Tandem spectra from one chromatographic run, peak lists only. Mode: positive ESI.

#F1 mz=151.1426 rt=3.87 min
(86.0936, 65)
(87.0975, 101)
(95.0811, 75)
(96.0890, 61)
(96.9924, 59)
(97.0610, 59)
(98.0991, 138)
(105.0687, 86)
(107.0713, 67)
(107.0879, 62)
(110.0386, 69)
(110.0958, 111)
(111.0807, 90)
(112.1140, 346)
(113.1120, 69)
(114.1282, 135)
(121.0793, 69)
(122.0668, 71)
(124.1092, 74)
(129.9885, 62)
(132.0159, 61)
(133.0745, 73)
(133.0951, 71)
(134.0947, 162)
(135.1045, 999)
(136.1078, 131)
(148.1131, 75)
(149.1322, 76)

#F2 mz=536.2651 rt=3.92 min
(121.0663, 109)
(123.0430, 122)
(129.0532, 78)
(129.1030, 94)
(140.0796, 78)
(141.0494, 127)
(185.0383, 149)
(186.0320, 80)
(189.0847, 93)
(200.0481, 153)
(202.0654, 999)
(203.0672, 94)
(203.1462, 96)
(208.1435, 93)
(215.1365, 101)
(232.0175, 80)
(233.1591, 81)
(239.0946, 96)
(284.1424, 84)
(329.1320, 91)
(331.9834, 81)
(371.1696, 84)
(416.1794, 86)
(457.1705, 106)
(499.2280, 96)
(516.2461, 106)
(518.0656, 80)
(518.2584, 154)

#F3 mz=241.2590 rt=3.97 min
(96.0786, 230)
(97.0669, 155)
(97.0943, 143)
(98.0958, 155)
(101.9487, 273)
(110.0949, 128)
(112.1067, 110)
(120.0817, 135)
(123.1135, 133)
(124.1121, 145)
(127.0756, 138)
(149.0179, 128)
(152.0187, 155)
(152.0605, 135)
(156.1766, 138)
(160.9254, 103)
(165.0694, 130)
(166.1581, 103)
(167.0819, 135)
(180.0864, 103)
(193.0680, 103)
(200.0658, 135)
(203.9808, 135)
(209.0746, 105)
(221.1936, 178)
(222.2092, 138)
(224.2374, 999)
(225.2420, 168)

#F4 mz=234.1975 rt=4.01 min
(99.9868, 116)
(105.0698, 49)
(108.0870, 51)
(114.0888, 49)
(124.1115, 176)
(129.1075, 61)
(134.1121, 56)
(146.8275, 80)
(147.0157, 50)
(151.1322, 56)
(152.9458, 55)
(156.0600, 50)
(159.1305, 57)
(161.0923, 86)
(163.0220, 91)
(163.1449, 51)
(170.9590, 84)
(171.1204, 80)
(176.1450, 68)
(177.0654, 52)
(182.1463, 103)
(186.9180, 55)
(188.9671, 50)
(190.1618, 52)
(203.1774, 62)
(223.1826, 58)
(225.1972, 999)
(226.1971, 112)

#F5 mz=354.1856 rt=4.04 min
(95.0852, 144)
(110.1056, 138)
(119.0838, 112)
(123.1206, 95)
(124.9979, 101)
(129.0940, 108)
(133.1022, 112)
(140.9007, 103)
(151.1076, 129)
(152.8939, 95)
(182.0364, 129)
(182.1913, 999)
(183.1923, 241)
(184.0099, 90)
(184.2044, 93)
(187.1196, 95)
(196.2056, 125)
(196.9034, 105)
(200.0127, 114)
(200.2057, 136)
(209.0175, 151)
(223.0598, 88)
(255.0820, 97)
(268.9462, 97)
(272.9264, 142)
(294.1186, 103)
(308.9084, 103)
(318.2010, 105)

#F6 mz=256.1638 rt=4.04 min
(51.0439, 22)
(107.0756, 21)
(123.1049, 25)
(136.9225, 22)
(152.0621, 303)
(153.0658, 78)
(154.9309, 32)
(158.9267, 23)
(165.0699, 313)
(166.0759, 159)
(167.0856, 999)
(167.1257, 43)
(168.0892, 236)
(169.0674, 20)
(176.1504, 22)

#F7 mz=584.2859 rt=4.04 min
(159.0941, 131)
(196.9370, 134)
(201.0979, 155)
(205.0884, 185)
(237.1447, 137)
(258.1522, 233)
(269.9590, 126)
(284.1426, 123)
(293.9616, 134)
(302.1502, 999)
(303.1627, 313)
(374.8676, 137)
(381.2410, 123)
(385.1798, 134)
(417.7199, 145)
(425.1681, 137)
(426.5070, 174)
(450.9622, 126)
(460.2612, 171)
(473.2677, 131)
(474.3854, 126)
(482.2494, 246)
(483.7596, 129)
(512.8381, 145)
(519.5528, 195)
(529.1779, 123)
(574.8047, 177)
(584.2815, 123)

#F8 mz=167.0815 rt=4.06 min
(99.1108, 152)
(114.0451, 147)
(115.0494, 147)
(128.0662, 278)
(134.0680, 124)
(135.0145, 165)
(139.0589, 106)
(141.0066, 162)
(141.0715, 224)
(146.0901, 85)
(146.9960, 111)
(152.0617, 770)
(152.0898, 129)
(153.0264, 113)
(153.0653, 160)
(157.0158, 98)
(163.0530, 80)
(164.0635, 80)
(165.0701, 999)

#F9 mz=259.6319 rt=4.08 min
(91.0588, 255)
(101.9505, 264)
(108.0766, 264)
(117.0682, 299)
(127.0314, 999)
(128.0374, 685)
(128.9898, 250)
(129.0434, 274)
(130.0355, 289)
(137.0620, 309)
(138.0634, 250)
(139.0317, 294)
(141.0473, 509)
(142.0485, 343)
(145.0650, 264)
(158.0526, 318)
(166.0735, 269)
(167.0265, 294)
(169.0878, 245)
(185.0339, 250)
(197.0148, 309)
(201.0608, 274)
(202.0658, 754)
(203.0762, 294)
(211.1113, 255)
(217.9497, 250)
(223.1243, 333)
(236.9451, 250)

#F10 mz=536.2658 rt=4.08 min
(127.0320, 425)
(129.0305, 194)
(146.1072, 194)
(169.0956, 187)
(178.0969, 194)
(201.0608, 178)
(202.0668, 902)
(203.0600, 225)
(219.1236, 175)
(245.1984, 178)
(295.1274, 194)
(299.2054, 169)
(302.1591, 169)
(316.1061, 165)
(325.9441, 165)
(343.0577, 178)
(351.2125, 159)
(365.1701, 222)
(440.4031, 165)
(464.2912, 175)
(474.2935, 159)
(490.2589, 178)
(500.2413, 272)
(517.2726, 172)
(518.2100, 181)
(518.2625, 999)
(519.2700, 375)
(521.2619, 265)

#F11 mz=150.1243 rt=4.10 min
(91.0512, 59)
(93.0677, 62)
(95.0714, 61)
(98.0912, 45)
(102.0350, 62)
(105.0585, 87)
(106.0685, 74)
(107.0075, 49)
(107.0713, 65)
(108.0828, 62)
(115.0464, 53)
(116.0584, 65)
(117.0575, 44)
(118.0739, 78)
(119.0708, 135)
(120.0819, 359)
(121.0837, 55)
(133.0906, 53)
(134.0965, 301)
(134.9407, 85)
(135.1037, 999)
(136.1088, 102)

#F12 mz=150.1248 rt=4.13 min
(88.0153, 63)
(98.0971, 64)
(100.9281, 91)
(102.9658, 88)
(103.0526, 60)
(104.0044, 54)
(107.0033, 102)
(107.0794, 80)
(110.0113, 69)
(116.9325, 64)
(120.0812, 61)
(121.0770, 66)
(122.0931, 58)
(132.0067, 55)
(134.0974, 244)
(134.9460, 115)
(135.1034, 999)
(136.1089, 237)
(137.1106, 79)
(143.0583, 79)
(150.1273, 938)

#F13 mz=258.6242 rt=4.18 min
(91.0511, 628)
(120.0586, 856)
(121.0660, 585)
(121.9501, 542)
(122.0688, 614)
(127.0337, 928)
(128.0398, 828)
(128.0600, 728)
(129.0461, 785)
(132.8952, 814)
(151.0557, 814)
(153.0164, 571)
(159.0874, 671)
(166.0604, 799)
(185.0421, 913)
(188.9201, 999)
(193.9176, 814)
(196.0742, 771)
(196.9894, 671)
(198.1279, 742)
(202.0662, 871)
(202.1202, 585)
(218.9348, 614)
(219.8840, 542)
(221.9784, 799)
(222.9521, 785)
(228.9381, 885)
(241.1511, 628)

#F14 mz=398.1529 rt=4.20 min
(91.0548, 218)
(92.0527, 129)
(105.0702, 208)
(115.0397, 148)
(117.0693, 196)
(119.0816, 204)
(122.0999, 138)
(131.0866, 192)
(133.0998, 113)
(138.1075, 127)
(145.1013, 303)
(148.1273, 123)
(168.1029, 121)
(174.0954, 121)
(187.1502, 245)
(202.8989, 119)
(204.1712, 809)
(205.1750, 208)
(244.1656, 350)
(278.2116, 321)
(279.2102, 146)
(283.0924, 123)
(300.1918, 477)
(300.2691, 115)
(311.1218, 117)
(318.2051, 999)
(319.2073, 271)
(343.0938, 117)

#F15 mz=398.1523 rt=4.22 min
(105.0724, 207)
(119.0849, 103)
(122.0981, 79)
(124.1121, 82)
(131.0833, 240)
(132.0901, 78)
(133.1011, 190)
(145.1016, 189)
(156.1026, 77)
(169.1004, 155)
(187.1468, 184)
(188.1505, 92)
(201.1631, 130)
(204.1736, 712)
(205.1773, 223)
(236.1916, 131)
(244.1663, 275)
(246.1889, 110)
(268.1787, 89)
(278.2112, 215)
(279.2184, 100)
(300.1887, 219)
(301.1954, 102)
(303.1834, 79)
(318.2045, 999)
(319.2049, 375)
(320.2065, 128)
(340.1034, 83)

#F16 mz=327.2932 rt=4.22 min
(95.0479, 51)
(95.0827, 71)
(98.0930, 42)
(105.0705, 46)
(109.0644, 44)
(123.0771, 70)
(123.1133, 75)
(124.1122, 240)
(125.1156, 43)
(136.9173, 84)
(138.1286, 88)
(147.1142, 46)
(151.9767, 42)
(161.0185, 49)
(165.1613, 42)
(179.0753, 55)
(182.1907, 158)
(201.1112, 46)
(248.9487, 43)
(250.2528, 999)
(251.2577, 253)
(252.9020, 46)
(262.9198, 50)
(267.2756, 205)
(269.2913, 44)
(309.9435, 44)
(310.2706, 118)
(311.2840, 76)

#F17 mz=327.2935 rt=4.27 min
(84.0796, 157)
(98.0950, 133)
(123.0824, 188)
(123.1177, 145)
(124.1104, 290)
(126.1148, 157)
(149.0177, 185)
(152.1413, 130)
(176.9352, 154)
(182.1912, 296)
(184.2038, 191)
(187.0754, 139)
(194.0950, 194)
(199.0309, 173)
(210.9519, 157)
(216.9281, 126)
(223.0264, 185)
(226.9099, 176)
(239.0848, 154)
(245.0204, 204)
(245.1201, 133)
(246.0620, 133)
(250.2529, 999)
(251.2566, 432)
(252.2695, 123)
(253.0731, 123)
(267.2863, 123)
(268.2799, 197)

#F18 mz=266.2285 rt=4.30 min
(54.9921, 170)
(86.1230, 152)
(98.0967, 567)
(108.0742, 158)
(112.1113, 999)
(116.0945, 337)
(121.0965, 212)
(122.0964, 155)
(126.1273, 483)
(128.0396, 149)
(136.1127, 188)
(138.9803, 167)
(139.0377, 161)
(146.0996, 149)
(149.1318, 161)
(152.9523, 191)
(162.1265, 164)
(164.1432, 346)
(176.1418, 331)
(177.1493, 158)
(178.1549, 540)
(179.1516, 173)
(189.1635, 161)
(192.1606, 176)
(216.1752, 155)
(221.2080, 170)
(250.2540, 164)
(264.2026, 212)

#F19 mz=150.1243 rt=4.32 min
(91.0562, 76)
(92.0546, 29)
(93.0694, 68)
(95.9893, 26)
(97.9905, 64)
(106.0653, 60)
(107.0093, 60)
(107.0751, 57)
(108.0804, 85)
(109.9402, 69)
(117.0701, 82)
(118.9380, 55)
(119.0712, 86)
(120.0797, 98)
(122.0995, 77)
(132.0842, 76)
(134.0962, 419)
(135.0768, 30)
(135.1048, 999)
(136.1062, 115)
(137.1129, 76)
(148.1092, 68)
(150.1282, 254)

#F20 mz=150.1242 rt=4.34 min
(103.0525, 77)
(106.0657, 93)
(107.0731, 98)
(107.0875, 78)
(115.0516, 64)
(117.0598, 84)
(119.0750, 76)
(120.0788, 234)
(121.0857, 37)
(133.8444, 88)
(134.0967, 770)
(135.1037, 999)
(136.0315, 68)
(136.0675, 44)
(136.1093, 194)
(136.1754, 30)
(138.9579, 56)
(150.1279, 540)

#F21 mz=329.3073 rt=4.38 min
(121.0990, 93)
(123.0406, 159)
(124.1114, 110)
(127.0285, 147)
(130.0838, 151)
(132.0456, 120)
(135.1164, 249)
(144.9930, 107)
(154.9380, 137)
(160.0002, 115)
(162.1320, 93)
(162.9236, 112)
(170.1869, 139)
(175.0214, 120)
(179.0756, 93)
(184.0150, 98)
(208.7525, 112)
(213.0735, 115)
(218.8968, 132)
(238.2181, 176)
(238.2536, 999)
(239.2572, 213)
(240.2621, 110)
(250.2483, 132)
(255.2660, 115)
(262.9318, 120)
(278.2152, 142)
(298.8987, 159)

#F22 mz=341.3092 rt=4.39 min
(95.0859, 95)
(98.0991, 85)
(111.1017, 89)
(122.1504, 132)
(123.1201, 76)
(124.1101, 372)
(133.0974, 126)
(144.9595, 68)
(157.1033, 126)
(162.9185, 87)
(164.9520, 78)
(182.1906, 175)
(188.9121, 87)
(193.9789, 107)
(206.1268, 128)
(216.9372, 103)
(220.9540, 83)
(234.0832, 116)
(250.2502, 999)
(250.3044, 72)
(251.2598, 208)
(251.2973, 72)
(252.2541, 78)
(252.9943, 76)
(267.2807, 93)
(295.1976, 114)
(318.1439, 72)
(329.2111, 83)

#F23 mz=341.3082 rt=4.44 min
(86.0972, 138)
(91.0529, 127)
(95.0855, 185)
(98.0950, 125)
(99.1088, 152)
(105.0706, 185)
(107.0876, 134)
(109.0999, 171)
(116.9991, 115)
(119.1118, 113)
(121.1010, 122)
(124.1113, 235)
(141.0413, 143)
(145.0647, 152)
(145.1007, 141)
(182.1932, 141)
(198.1503, 115)
(216.9310, 131)
(227.9153, 118)
(250.2532, 999)
(251.2545, 408)
(271.0972, 145)
(271.1464, 129)
(273.0143, 125)
(287.1117, 141)
(294.0835, 113)
(313.2107, 143)
(324.2833, 270)

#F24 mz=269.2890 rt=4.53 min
(97.9927, 142)
(113.0316, 134)
(114.9120, 122)
(123.1158, 105)
(125.0579, 103)
(134.9430, 144)
(135.0841, 159)
(137.0947, 171)
(141.0635, 151)
(162.9262, 95)
(166.9982, 120)
(171.9231, 176)
(173.0366, 130)
(181.0520, 105)
(188.9314, 115)
(192.0546, 107)
(198.2236, 122)
(206.9192, 125)
(224.2322, 115)
(228.9566, 83)
(235.0862, 115)
(237.0862, 125)
(243.1305, 125)
(252.2691, 999)
(252.8995, 176)
(253.2657, 85)
(254.2814, 147)
(257.1680, 112)

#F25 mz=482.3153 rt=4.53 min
(123.0385, 307)
(134.0636, 282)
(142.9371, 346)
(174.0775, 352)
(179.0039, 301)
(184.9558, 352)
(189.0928, 333)
(206.1584, 416)
(239.0761, 403)
(253.1401, 288)
(272.9984, 365)
(280.0709, 288)
(283.9478, 301)
(286.9066, 339)
(291.2242, 307)
(291.2650, 307)
(317.0907, 403)
(354.9139, 410)
(355.1052, 371)
(363.1536, 301)
(370.2192, 301)
(382.8549, 282)
(390.8559, 339)
(395.0061, 282)
(420.2778, 378)
(428.7041, 352)
(435.2515, 999)
(442.3016, 442)

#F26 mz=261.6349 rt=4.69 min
(109.0678, 821)
(114.9696, 794)
(117.0639, 835)
(127.0308, 643)
(129.1413, 739)
(133.1020, 725)
(141.0682, 794)
(142.1244, 807)
(149.0666, 698)
(149.1249, 712)
(152.9724, 616)
(160.1236, 670)
(173.1282, 794)
(175.0003, 712)
(186.8906, 712)
(191.0684, 862)
(196.9702, 999)
(208.1003, 807)
(208.9308, 807)
(213.0125, 698)
(222.9881, 958)
(225.1510, 602)
(233.1251, 725)
(254.2083, 602)

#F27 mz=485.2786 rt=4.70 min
(108.0931, 88)
(129.0644, 100)
(139.0779, 110)
(141.1344, 88)
(198.1142, 100)
(220.0202, 117)
(259.2017, 103)
(283.2003, 105)
(302.9312, 96)
(318.8757, 120)
(320.2419, 130)
(337.2529, 230)
(338.2510, 103)
(338.3153, 101)
(360.1672, 107)
(376.8966, 88)
(382.0685, 96)
(412.2819, 999)
(413.2811, 472)
(413.3307, 93)
(430.2928, 564)
(430.3345, 108)
(431.2950, 254)
(433.0375, 91)
(441.1971, 95)
(470.2854, 110)
(476.2808, 98)
(483.3256, 144)

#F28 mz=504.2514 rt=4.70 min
(123.1135, 548)
(140.1431, 616)
(158.9045, 644)
(206.1269, 534)
(213.1345, 616)
(248.1523, 808)
(262.1579, 698)
(296.9476, 767)
(298.2867, 479)
(317.2111, 657)
(324.0605, 698)
(329.8543, 794)
(335.1782, 479)
(350.0228, 561)
(362.7780, 671)
(368.2419, 561)
(376.3173, 493)
(378.2656, 548)
(387.2638, 561)
(390.3336, 671)
(393.3582, 616)
(400.2842, 876)
(450.2396, 602)
(468.2364, 479)
(486.2536, 999)
(487.2407, 917)
(487.2701, 889)
(502.4539, 726)

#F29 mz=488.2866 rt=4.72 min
(121.1055, 251)
(133.1042, 188)
(168.0850, 290)
(171.0264, 184)
(188.0622, 302)
(213.1721, 223)
(217.1041, 208)
(231.1236, 200)
(245.0611, 196)
(260.1315, 184)
(260.9153, 200)
(261.8806, 184)
(274.0711, 208)
(274.1106, 188)
(274.1897, 223)
(277.1471, 215)
(295.3068, 184)
(362.3987, 180)
(391.0914, 204)
(399.3168, 192)
(413.2655, 639)
(413.3006, 184)
(415.2682, 211)
(433.2897, 196)
(452.2552, 239)
(470.2899, 999)
(472.9417, 211)
(485.3530, 180)

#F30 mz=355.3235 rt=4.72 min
(85.0846, 128)
(94.0687, 126)
(103.1193, 116)
(135.1163, 123)
(145.9964, 104)
(162.9197, 121)
(168.9891, 161)
(171.0264, 90)
(173.0809, 147)
(178.8880, 123)
(188.9174, 114)
(207.9307, 95)
(223.0770, 185)
(241.8471, 93)
(256.2238, 140)
(264.2708, 102)
(272.0288, 159)
(277.1239, 104)
(278.2840, 999)
(279.2888, 135)
(280.2903, 116)
(281.1706, 121)
(291.9375, 97)
(295.3021, 185)
(296.2995, 93)
(338.3026, 150)
(339.3224, 140)
(340.2212, 93)

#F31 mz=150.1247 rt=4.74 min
(92.9141, 80)
(93.0542, 93)
(95.0829, 37)
(98.9426, 133)
(105.0564, 70)
(106.0747, 41)
(108.0806, 92)
(118.0911, 112)
(120.0800, 308)
(121.0858, 78)
(122.0998, 102)
(128.0737, 87)
(132.0776, 112)
(134.0962, 965)
(134.1211, 155)
(135.1040, 999)
(136.1078, 352)
(137.1388, 75)
(148.1141, 151)
(150.1269, 494)

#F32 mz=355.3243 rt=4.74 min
(91.0512, 110)
(95.0868, 204)
(97.0630, 158)
(119.0881, 118)
(123.0097, 147)
(123.1223, 177)
(124.1047, 134)
(137.1225, 150)
(141.0941, 212)
(154.0005, 171)
(156.0995, 126)
(157.0234, 177)
(183.0309, 112)
(186.1051, 179)
(210.2225, 354)
(214.9017, 163)
(219.0941, 121)
(252.8740, 110)
(270.2331, 129)
(278.2839, 999)
(279.2816, 241)
(280.8372, 139)
(295.1873, 110)
(295.3051, 204)
(296.3236, 142)
(300.2351, 155)
(306.9938, 142)
(313.2005, 121)

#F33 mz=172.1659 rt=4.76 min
(86.0992, 168)
(91.0531, 139)
(93.0715, 101)
(95.0846, 96)
(97.0610, 94)
(97.1120, 139)
(98.0952, 152)
(103.1214, 202)
(109.0969, 99)
(111.0786, 107)
(112.1119, 999)
(113.1162, 146)
(114.9652, 107)
(115.0357, 121)
(115.9983, 90)
(119.0924, 137)
(126.9948, 112)
(128.9626, 60)
(132.0011, 92)
(133.0193, 83)
(135.1094, 110)
(142.1564, 119)
(150.0130, 112)
(152.9903, 78)
(153.0289, 101)
(166.1632, 119)
(168.1735, 331)
(170.0622, 148)

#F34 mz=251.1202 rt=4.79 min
(97.9888, 166)
(121.0289, 999)
(121.9020, 100)
(122.0290, 141)
(130.9980, 182)
(139.0028, 219)
(149.0598, 670)
(150.0182, 50)
(150.0632, 182)
(151.0414, 122)
(156.0325, 138)
(159.0777, 179)
(166.0043, 172)
(167.9124, 144)
(184.9504, 75)
(205.1238, 150)
(224.1458, 81)
(235.1656, 135)
(238.8884, 157)
(238.9530, 53)

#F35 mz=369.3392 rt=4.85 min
(91.0588, 73)
(105.0708, 105)
(107.0857, 88)
(123.1202, 73)
(126.0145, 81)
(127.0106, 86)
(135.0054, 67)
(161.1301, 88)
(184.8963, 113)
(193.1926, 78)
(200.1588, 75)
(210.2196, 89)
(212.1450, 70)
(222.2221, 80)
(237.0432, 81)
(239.0329, 103)
(249.0404, 69)
(275.9461, 70)
(278.2845, 999)
(278.3415, 72)
(279.2899, 328)
(280.2907, 69)
(283.1200, 92)
(295.3084, 70)
(295.3253, 89)
(305.1452, 78)
(311.0594, 105)
(323.0692, 88)

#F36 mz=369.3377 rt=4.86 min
(95.0849, 146)
(101.0562, 119)
(111.1164, 172)
(114.9183, 169)
(124.1159, 151)
(135.0817, 134)
(136.9339, 204)
(169.0205, 125)
(186.1024, 122)
(205.1536, 143)
(210.2201, 271)
(214.9164, 117)
(246.9404, 131)
(250.9283, 221)
(258.8493, 184)
(278.2841, 999)
(279.2893, 309)
(284.2562, 169)
(286.1552, 134)
(292.8872, 119)
(293.1700, 181)
(295.3070, 256)
(296.3134, 143)
(301.1360, 166)
(322.1250, 119)
(324.3291, 221)
(367.2381, 175)
(367.4211, 204)

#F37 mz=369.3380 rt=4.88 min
(98.0991, 122)
(111.0430, 90)
(116.0712, 99)
(119.0795, 94)
(123.1172, 120)
(124.1169, 105)
(125.1135, 103)
(129.0712, 90)
(137.1273, 84)
(165.0901, 99)
(190.9281, 97)
(193.0377, 103)
(193.1932, 107)
(210.2148, 161)
(214.9229, 101)
(224.2292, 116)
(253.9133, 99)
(270.9045, 88)
(278.2861, 999)
(278.3482, 107)
(279.2833, 285)
(281.1877, 107)
(295.3137, 114)
(306.2553, 109)
(311.1472, 133)
(341.2393, 82)
(353.3185, 129)
(369.3411, 103)

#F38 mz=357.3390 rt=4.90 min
(92.9430, 61)
(97.1023, 81)
(103.1215, 75)
(112.0751, 73)
(112.9195, 69)
(123.1180, 79)
(128.0693, 78)
(135.1118, 98)
(163.1473, 47)
(197.9127, 85)
(198.2252, 133)
(200.2349, 64)
(205.0683, 73)
(253.1148, 84)
(266.2822, 999)
(267.2849, 160)
(267.3295, 64)
(268.2870, 72)
(279.1956, 44)
(280.3207, 104)
(283.3124, 85)
(284.3101, 70)
(286.9875, 52)
(297.8642, 58)
(298.8783, 52)
(307.9853, 61)
(339.1470, 78)
(341.3276, 52)

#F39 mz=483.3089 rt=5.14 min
(118.0847, 596)
(158.9648, 586)
(162.1295, 576)
(177.1210, 490)
(187.1057, 528)
(188.1444, 432)
(201.1654, 480)
(227.1653, 519)
(232.1321, 999)
(250.1378, 432)
(260.9254, 625)
(282.8957, 548)
(293.1838, 432)
(294.2036, 586)
(295.1124, 442)
(304.9576, 480)
(335.1929, 461)
(364.8091, 442)
(370.2881, 461)
(380.2564, 596)
(385.8905, 461)
(408.2969, 490)
(409.3083, 874)
(423.2861, 596)
(423.8596, 442)
(440.2697, 432)
(466.3178, 423)
(466.3952, 451)

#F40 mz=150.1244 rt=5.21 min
(91.0512, 127)
(93.0524, 52)
(93.0716, 63)
(96.0793, 66)
(103.0527, 79)
(104.0573, 33)
(105.0504, 66)
(106.0678, 112)
(107.0735, 68)
(108.8746, 46)
(116.0583, 35)
(116.9326, 63)
(118.0609, 119)
(120.0807, 121)
(121.0844, 53)
(122.0950, 42)
(133.0883, 59)
(134.0964, 818)
(135.1048, 999)
(136.0387, 36)
(136.1090, 235)
(136.8338, 25)
(137.1086, 51)
(138.0167, 50)
(148.1228, 34)
(150.1277, 384)

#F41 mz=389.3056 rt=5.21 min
(110.0991, 54)
(119.0947, 78)
(135.1002, 56)
(149.1176, 127)
(149.1346, 54)
(157.1108, 62)
(166.0453, 63)
(166.1609, 111)
(167.1808, 61)
(178.1603, 190)
(190.1589, 96)
(204.1756, 54)
(206.1155, 58)
(214.9252, 70)
(218.1878, 55)
(263.8977, 55)
(276.1958, 91)
(279.2853, 56)
(285.9500, 59)
(290.2116, 130)
(328.2639, 185)
(334.2810, 126)
(346.2731, 999)
(347.2772, 311)
(348.2812, 112)
(372.2878, 98)
(387.2962, 165)
(389.3084, 69)

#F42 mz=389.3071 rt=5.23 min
(164.1428, 106)
(177.1539, 102)
(178.0940, 81)
(178.1568, 203)
(180.1770, 55)
(181.0490, 65)
(187.9393, 55)
(195.8765, 54)
(198.1083, 79)
(204.9080, 63)
(207.1250, 62)
(215.9239, 69)
(220.9300, 62)
(232.0200, 59)
(276.1898, 110)
(283.9237, 68)
(290.2084, 99)
(298.2209, 62)
(328.2601, 115)
(329.2592, 58)
(329.2829, 75)
(332.3054, 71)
(335.2825, 66)
(346.2740, 999)
(347.2773, 293)
(348.2854, 59)
(372.2933, 61)
(375.2211, 76)

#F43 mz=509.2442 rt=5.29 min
(104.1061, 128)
(125.0089, 130)
(131.0870, 80)
(145.0459, 104)
(156.0624, 87)
(199.1494, 97)
(221.0075, 104)
(243.8977, 93)
(251.1788, 999)
(252.1881, 175)
(253.1212, 89)
(253.2068, 97)
(269.1907, 89)
(279.1458, 128)
(280.1043, 85)
(288.9127, 95)
(329.3343, 100)
(343.2534, 97)
(347.2732, 82)
(349.1449, 137)
(350.1444, 214)
(355.8521, 115)
(375.6539, 106)
(384.1139, 82)
(395.2476, 85)
(403.0887, 89)
(443.4494, 89)
(464.2531, 87)

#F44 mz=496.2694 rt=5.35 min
(104.1058, 762)
(121.0839, 145)
(146.9787, 215)
(158.9649, 122)
(159.1255, 120)
(184.0701, 139)
(185.0805, 82)
(205.1596, 95)
(225.1064, 85)
(251.1809, 78)
(263.1517, 89)
(265.9485, 122)
(295.1468, 109)
(314.0717, 80)
(316.1561, 82)
(357.1712, 80)
(357.3028, 82)
(362.1306, 102)
(364.2318, 78)
(377.8598, 117)
(393.1837, 82)
(423.2578, 78)
(437.2043, 999)
(438.2126, 254)
(439.2137, 98)
(444.7791, 113)
(490.1582, 83)
(496.2666, 87)

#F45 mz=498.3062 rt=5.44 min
(95.0832, 61)
(104.1089, 170)
(105.1122, 73)
(120.0437, 51)
(124.9997, 149)
(171.0789, 63)
(174.8585, 54)
(184.0740, 999)
(185.0753, 104)
(186.0798, 46)
(240.0714, 50)
(253.1958, 60)
(265.2643, 43)
(266.8777, 45)
(310.8985, 56)
(330.2128, 46)
(357.8262, 71)
(365.8747, 56)
(375.2416, 50)
(435.1946, 87)
(448.2868, 58)
(453.2062, 138)
(454.2064, 55)
(455.2071, 51)
(467.8454, 48)
(478.1884, 45)
(481.1980, 42)
(498.2995, 43)

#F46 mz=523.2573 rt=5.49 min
(104.1147, 71)
(105.1157, 59)
(133.0998, 63)
(171.1099, 53)
(184.0772, 85)
(185.0804, 54)
(204.0691, 87)
(213.0300, 68)
(220.9363, 55)
(236.1524, 72)
(243.0560, 60)
(251.1786, 999)
(252.1850, 328)
(253.2129, 61)
(328.2082, 54)
(344.8961, 74)
(349.1442, 362)
(350.1537, 115)
(350.1942, 61)
(362.1606, 77)
(364.8965, 59)
(367.1734, 60)
(413.2610, 57)
(429.2069, 64)
(431.2999, 62)
(436.8812, 55)
(448.8720, 70)
(462.2267, 56)

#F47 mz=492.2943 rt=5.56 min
(73.1067, 123)
(104.1062, 94)
(122.1001, 108)
(125.0001, 86)
(132.1008, 115)
(177.1213, 108)
(184.0734, 999)
(185.0813, 138)
(220.9417, 125)
(224.1551, 100)
(238.8919, 110)
(281.1549, 86)
(293.2082, 88)
(309.2455, 100)
(310.2463, 123)
(329.1686, 102)
(330.9041, 108)
(335.2227, 77)
(348.1866, 100)
(349.2049, 106)
(367.6701, 98)
(371.1817, 88)
(375.0606, 106)
(379.2503, 92)
(390.8802, 117)
(403.0253, 79)
(407.2073, 94)
(490.2868, 81)

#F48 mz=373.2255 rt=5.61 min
(95.0850, 128)
(100.1102, 133)
(111.0452, 119)
(123.1114, 189)
(138.0518, 161)
(158.9900, 125)
(159.9651, 119)
(161.9979, 111)
(163.0051, 147)
(167.9951, 125)
(176.0156, 142)
(179.1398, 139)
(184.8991, 142)
(211.0421, 130)
(211.1961, 164)
(221.8901, 142)
(237.0526, 128)
(261.0894, 139)
(268.2654, 999)
(269.2736, 264)
(276.9158, 169)
(284.1324, 114)
(294.0775, 183)
(325.1544, 158)
(332.9193, 139)
(334.1661, 128)
(337.1819, 119)
(373.2285, 153)

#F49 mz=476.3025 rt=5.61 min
(104.1066, 999)
(104.1284, 112)
(105.1081, 174)
(107.9650, 95)
(125.0004, 437)
(131.0824, 97)
(168.0854, 240)
(182.1115, 115)
(184.0769, 522)
(185.0751, 101)
(199.0371, 141)
(225.8774, 135)
(229.0742, 128)
(240.0959, 108)
(251.0799, 139)
(256.9153, 123)
(258.1097, 108)
(270.8719, 97)
(280.9043, 154)
(308.0902, 146)
(309.1811, 101)
(369.1479, 95)
(374.1780, 130)
(376.1453, 236)
(389.2014, 112)
(395.1782, 132)
(415.2251, 97)
(458.2520, 121)

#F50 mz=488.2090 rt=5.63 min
(95.0829, 88)
(109.1031, 96)
(111.0743, 79)
(133.1019, 108)
(135.1163, 113)
(136.0618, 999)
(137.0433, 74)
(141.0870, 79)
(157.0209, 73)
(158.9646, 91)
(178.0676, 96)
(178.1712, 83)
(184.0737, 73)
(199.1126, 80)
(204.1286, 94)
(217.1922, 97)
(229.0316, 71)
(232.9274, 73)
(256.9124, 77)
(277.1373, 80)
(330.8705, 71)
(347.1206, 71)
(360.2387, 71)
(385.1476, 79)
(407.2985, 88)
(432.2299, 74)
(486.0505, 76)
(486.2962, 85)

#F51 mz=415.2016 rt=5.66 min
(91.0549, 109)
(104.0592, 174)
(105.0665, 102)
(107.0869, 303)
(110.0718, 127)
(119.0854, 999)
(120.0854, 245)
(129.0462, 118)
(133.0659, 113)
(133.1134, 100)
(135.0807, 418)
(136.0850, 107)
(148.0718, 120)
(158.0775, 127)
(173.0835, 111)
(196.9671, 102)
(202.9813, 105)
(205.9095, 105)
(213.2186, 145)
(217.0895, 93)
(222.1891, 107)
(235.0493, 109)
(283.1263, 98)
(297.0536, 107)
(303.1144, 96)
(321.0612, 147)
(337.8978, 93)
(372.1588, 91)

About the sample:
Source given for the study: Scleractinia
Acquired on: maXis
Preparation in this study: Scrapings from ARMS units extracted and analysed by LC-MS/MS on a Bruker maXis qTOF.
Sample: material: ARMS unit scrapings; method: maXis qTOF LC-MS; setting: coral reef with pH gradient, Papua New Guinea
Data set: Papua New Guinea pH gradient ARMS
Repository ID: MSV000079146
